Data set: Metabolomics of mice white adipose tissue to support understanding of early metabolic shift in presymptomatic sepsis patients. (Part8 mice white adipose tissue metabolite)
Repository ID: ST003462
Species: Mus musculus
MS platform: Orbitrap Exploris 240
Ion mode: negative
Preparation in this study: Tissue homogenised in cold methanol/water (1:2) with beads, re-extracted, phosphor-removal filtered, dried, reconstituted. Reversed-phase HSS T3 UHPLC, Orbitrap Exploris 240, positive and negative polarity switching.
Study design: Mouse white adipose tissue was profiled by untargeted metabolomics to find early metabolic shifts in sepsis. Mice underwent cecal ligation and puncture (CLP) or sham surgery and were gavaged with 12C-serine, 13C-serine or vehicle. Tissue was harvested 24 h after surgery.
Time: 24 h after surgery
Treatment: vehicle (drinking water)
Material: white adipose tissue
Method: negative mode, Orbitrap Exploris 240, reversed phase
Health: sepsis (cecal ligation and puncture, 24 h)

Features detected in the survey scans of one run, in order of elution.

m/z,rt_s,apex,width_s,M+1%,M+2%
200.129,428,7.2e4,3,-,-
646.305,428,6.2e4,3,-,-
475.260,429,2.9e5,3,21,-
303.138,429,1.9e5,3,-,-
279.081,429,1.8e5,3,-,-
443.288,429,1.5e5,3,-,-
546.341,429,1.2e5,3,30,-
427.293,429,7.3e4,3,-,-
440.219,429,6.6e4,3,-,-
253.145,429,5.8e4,3,-,-
513.305,429,8.5e4,2,-,-
243.124,429,8.3e4,5,-,-
589.255,429,7.1e4,3,-,-
486.207,430,2.5e5,3,-,-
498.330,430,2.2e5,3,-,-
408.192,430,8.0e4,3,-,-
343.140,430,7.7e4,3,-,-
435.209,430,7.6e4,3,-,-
558.352,431,1.4e5,3,-,-
626.339,431,1.4e5,3,-,-
512.346,431,1.3e5,3,-,-
470.249,431,9.7e4,7,23,-
575.341,431,8.9e4,3,-,-
672.831,431,7.2e4,3,-,-
490.217,431,2.1e5,3,-,-
412.201,431,1.0e5,3,-,-
195.103,431,9.4e4,3,-,-
151.113,431,8.8e4,3,-,-
439.220,431,8.6e4,3,-,-
344.219,431,6.5e4,4,-,-
504.233,432,1.0e5,5,-,-
529.228,432,6.6e4,3,-,-
388.246,432,6.2e4,2,-,-
515.176,433,3.3e5,3,25,-
447.189,433,2.5e5,3,23,-
401.183,433,2.4e5,3,19,-
464.179,433,2.3e5,3,-,-
437.160,433,1.7e5,3,-,-
460.166,433,8.1e4,3,-,-
335.111,433,2.8e5,3,-,-
